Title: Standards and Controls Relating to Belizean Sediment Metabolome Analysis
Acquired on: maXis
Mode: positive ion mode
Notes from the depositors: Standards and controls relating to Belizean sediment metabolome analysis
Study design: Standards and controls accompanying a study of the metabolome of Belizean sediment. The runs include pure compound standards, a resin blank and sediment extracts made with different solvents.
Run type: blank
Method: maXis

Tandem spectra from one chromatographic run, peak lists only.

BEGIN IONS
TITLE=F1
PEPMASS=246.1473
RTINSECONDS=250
125.0297 5
140.9803 6
156.0834 4
163.0328 5
169.0146 6
183.0949 6
187.0228 5
199.2238 8
200.9051 4
204.0175 6
205.0785 5
228.1367 10
229.0951 4
237.0169 5
237.1391 10
238.1430 6
239.1264 5
246.1476 100
END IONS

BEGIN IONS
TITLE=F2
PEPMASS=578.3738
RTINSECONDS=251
103.0703 6
133.0880 4
147.0996 10
177.1074 6
279.1926 4
291.1729 4
367.2362 4
431.0295 5
442.4174 5
446.9701 5
472.0045 4
480.4822 4
512.7048 6
543.4941 4
561.3436 17
562.3661 5
564.0193 8
578.3760 100
END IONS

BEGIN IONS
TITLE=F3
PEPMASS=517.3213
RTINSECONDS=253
87.0436 6
89.0581 52
103.0738 51
117.0920 10
133.0836 37
147.0988 52
148.1006 6
177.1103 32
191.1280 7
221.1349 8
235.1595 6
265.1635 15
279.1714 5
309.1867 10
323.1992 6
357.9123 4
473.2919 7
517.3221 100
END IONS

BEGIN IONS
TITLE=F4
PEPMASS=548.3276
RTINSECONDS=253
89.0614 5
131.0459 3
133.0818 10
133.9699 4
159.0913 4
205.0998 5
249.1316 6
253.1539 4
325.0876 5
415.4616 4
459.2831 5
503.3091 11
507.2780 8
526.5139 7
531.2318 6
531.2986 49
532.3044 10
548.3273 100
END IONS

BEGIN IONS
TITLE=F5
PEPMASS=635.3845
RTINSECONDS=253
87.0484 16
89.0575 26
117.0798 11
133.0842 74
175.1089 11
177.1097 27
178.1060 18
219.0865 11
221.1391 26
235.0732 11
238.0231 15
322.0190 12
356.9615 12
397.2553 14
474.3182 13
503.3033 23
547.3395 11
635.3879 100
END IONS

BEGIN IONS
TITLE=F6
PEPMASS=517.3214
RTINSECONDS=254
89.0566 22
103.0722 21
128.0701 7
133.0841 37
147.1032 19
177.1094 28
191.1262 12
221.1340 23
265.1601 8
283.1714 6
309.1921 11
440.9260 8
444.9521 7
453.1584 8
473.3028 6
507.4943 9
515.3302 7
517.3254 100
END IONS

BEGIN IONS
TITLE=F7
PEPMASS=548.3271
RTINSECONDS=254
131.0009 10
133.0635 12
133.0859 21
133.9666 17
147.1018 14
177.1138 19
206.1082 12
239.1304 11
331.1155 10
363.9094 13
393.0069 12
477.4736 11
503.3000 13
531.3029 56
531.5023 14
532.2968 39
533.3004 10
548.3290 100
END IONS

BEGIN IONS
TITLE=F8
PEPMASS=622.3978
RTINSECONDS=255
103.0719 6
147.0997 5
245.9327 4
247.9264 3
310.0131 3
391.9810 3
480.8587 3
491.8296 3
507.5083 4
534.5651 3
558.0175 7
559.0225 3
575.3317 3
605.3627 17
606.3747 4
607.3911 3
620.3433 3
622.4024 100
END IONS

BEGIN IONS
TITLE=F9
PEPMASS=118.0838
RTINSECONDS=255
116.0156 13
118.0847 100
END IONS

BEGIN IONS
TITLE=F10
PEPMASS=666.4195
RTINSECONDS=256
87.0478 21
89.0584 9
104.0401 9
136.1047 8
147.0601 10
161.0087 12
196.0600 8
209.1123 11
247.0877 12
378.8290 11
388.8998 11
475.0092 8
553.9032 9
617.9256 10
649.3669 15
649.4102 14
663.3802 19
666.4241 100
END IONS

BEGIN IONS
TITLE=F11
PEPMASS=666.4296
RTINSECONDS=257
133.0829 28
133.1030 15
245.9990 8
298.1418 8
334.7693 8
338.8544 9
355.2320 8
393.4452 10
456.0206 11
456.6619 12
492.2343 10
551.8923 14
562.0126 9
579.6906 11
614.0054 10
649.3929 31
649.4742 8
666.4329 100
END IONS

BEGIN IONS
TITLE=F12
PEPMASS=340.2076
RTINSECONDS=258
80.0503 26
89.0574 71
102.0678 14
117.0280 7
124.0794 56
131.0668 8
133.0846 100
146.0932 16
155.0986 30
168.1076 13
177.1106 52
178.1120 9
199.1242 13
221.1354 26
243.1522 12
247.1688 8
265.1629 14
274.1629 8
END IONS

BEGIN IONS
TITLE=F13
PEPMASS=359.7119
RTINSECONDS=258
89.0606 58
90.0645 14
124.0791 21
133.0847 25
134.0872 26
144.0769 44
163.0724 21
188.0983 46
210.1103 26
210.1370 14
218.9798 14
232.1226 18
241.0718 14
254.1394 16
289.1817 14
340.7111 16
351.2029 100
351.7050 34
END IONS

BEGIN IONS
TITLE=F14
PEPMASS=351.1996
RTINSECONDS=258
89.0564 55
91.0738 13
124.0799 12
133.0885 18
144.0761 100
166.0856 40
168.0556 13
177.0823 20
177.1110 17
188.1009 57
210.1150 42
221.1417 15
239.1329 13
254.1360 15
278.9987 15
289.1140 15
349.1632 14
351.1964 22
END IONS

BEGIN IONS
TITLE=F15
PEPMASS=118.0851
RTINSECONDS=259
79.5095 14
104.5226 14
118.0857 100
END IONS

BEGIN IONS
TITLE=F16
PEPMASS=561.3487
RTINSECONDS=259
89.0574 27
103.0737 38
133.0845 62
134.0849 5
147.0991 32
177.1114 34
178.1140 5
191.1214 10
199.1273 6
221.1387 20
235.1475 8
290.0149 5
309.1964 6
323.2103 6
341.2168 6
473.2878 6
518.3247 8
561.3487 100
END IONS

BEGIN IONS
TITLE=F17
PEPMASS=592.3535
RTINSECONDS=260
89.0586 11
90.0665 4
117.0867 5
133.0840 16
134.0852 5
158.9993 4
271.9038 5
280.1203 5
312.0683 7
319.0116 5
346.9321 4
455.0467 4
519.5185 4
545.7119 4
548.3345 9
575.3222 38
576.3280 13
592.3520 100
END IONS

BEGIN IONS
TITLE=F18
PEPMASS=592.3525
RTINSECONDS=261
89.0567 16
133.0837 12
145.0471 9
180.9745 8
197.0291 9
222.1286 9
245.0741 8
271.9261 8
362.9914 11
381.1827 7
459.0285 8
490.9474 8
548.3380 8
568.2797 9
575.3411 31
575.4246 8
576.3326 7
592.3551 100
END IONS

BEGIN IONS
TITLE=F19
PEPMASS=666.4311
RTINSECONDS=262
87.0426 23
89.0595 14
103.0714 22
172.1283 7
177.1169 6
205.1034 6
280.9790 6
327.9018 8
436.4768 6
498.8176 7
502.0401 11
511.0130 8
511.1681 8
537.9775 10
541.4228 8
649.4094 8
663.7359 9
666.4235 100
END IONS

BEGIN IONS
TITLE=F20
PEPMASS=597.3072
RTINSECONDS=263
149.9515 16
177.1178 15
259.0083 12
302.9553 18
333.9784 10
367.4502 11
381.1931 12
411.0643 10
474.9752 10
489.1390 23
498.1970 11
504.5211 12
511.3876 12
532.9888 12
559.5555 11
566.1575 12
568.8250 15
597.3033 100
END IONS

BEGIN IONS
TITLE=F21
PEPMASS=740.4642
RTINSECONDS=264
89.0596 22
133.0836 28
135.1139 4
175.0943 4
177.1103 4
221.1442 4
353.2251 3
441.2633 3
492.4257 5
550.2852 3
551.3077 3
552.3737 3
623.6138 3
635.8821 3
723.4282 22
724.4409 4
725.4270 3
740.4616 100
END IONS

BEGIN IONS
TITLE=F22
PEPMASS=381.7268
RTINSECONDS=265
89.0577 45
102.0638 55
133.0827 57
166.0887 55
173.0984 31
177.1110 66
188.1047 56
189.0409 24
210.1189 71
221.1440 26
232.1373 25
254.1415 35
362.2207 59
362.7259 44
370.7360 34
373.2159 100
373.7137 66
374.7175 32
END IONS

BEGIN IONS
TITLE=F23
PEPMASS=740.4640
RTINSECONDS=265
89.0570 13
131.0829 7
133.0844 12
134.0890 10
177.1095 26
221.1341 17
231.9149 8
342.2419 8
377.8855 7
525.1915 10
547.7505 9
558.3160 8
564.5745 7
618.8345 8
666.0729 8
723.4345 21
724.4313 26
740.4645 100
END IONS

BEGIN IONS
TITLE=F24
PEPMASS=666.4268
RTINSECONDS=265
103.0744 19
133.0832 34
233.0562 8
257.1292 7
278.9812 11
309.1864 8
313.9221 10
317.1555 7
395.9635 11
400.1854 7
429.0832 7
433.1302 10
454.0403 10
506.9190 9
649.3691 10
649.4070 15
650.4014 19
666.4279 100
END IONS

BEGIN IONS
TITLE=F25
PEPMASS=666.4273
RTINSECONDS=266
89.0594 9
103.0763 11
147.0986 10
172.8741 8
177.0208 14
177.1067 8
360.0743 7
371.1153 7
388.1775 8
423.0319 13
435.1261 8
437.2115 8
492.9791 8
531.9238 8
648.9131 11
649.3251 12
658.9870 7
666.4267 100
END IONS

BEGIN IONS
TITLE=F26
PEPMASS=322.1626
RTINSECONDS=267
89.0583 9
133.0846 16
151.0830 14
164.9828 7
166.0919 7
177.1264 12
189.0486 8
195.1065 9
219.0181 7
239.1223 7
246.0390 7
257.0132 7
263.2076 10
300.1461 18
301.0645 9
310.2000 9
314.1794 20
322.1619 100
END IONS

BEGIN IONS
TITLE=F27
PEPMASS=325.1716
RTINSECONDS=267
102.0674 10
103.0718 11
126.9679 6
144.9906 8
155.0976 12
189.0415 14
193.0621 8
216.9601 8
221.1363 6
223.0040 9
233.1194 11
244.9922 9
305.9796 10
309.2207 7
314.1933 11
322.6605 9
323.1654 8
325.1727 100
END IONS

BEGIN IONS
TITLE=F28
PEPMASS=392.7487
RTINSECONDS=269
89.0574 60
102.0655 27
124.0796 33
133.0836 98
146.0919 33
155.0998 33
166.0876 44
177.1099 89
188.1034 24
199.1265 45
221.1425 50
243.1516 22
254.1415 24
265.1645 21
362.2230 18
384.2329 100
385.2472 17
391.2073 25
END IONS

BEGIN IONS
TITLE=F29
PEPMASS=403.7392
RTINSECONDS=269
89.0592 100
133.0823 27
166.0886 27
175.1001 19
177.1122 42
188.1046 35
210.1136 12
221.1380 18
232.1297 37
254.1419 13
276.1511 18
373.1742 14
384.2389 24
384.7405 25
392.7474 19
395.2232 54
395.7249 32
403.7430 20
END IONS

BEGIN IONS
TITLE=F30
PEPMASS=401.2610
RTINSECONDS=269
89.0575 73
133.0861 89
161.0692 16
166.0902 33
177.1070 31
210.1199 18
287.1686 16
327.0339 16
362.2120 15
369.2040 16
384.2370 68
384.7281 17
391.2386 16
393.2495 26
395.2290 100
395.7318 28
396.2264 36
399.1986 16
END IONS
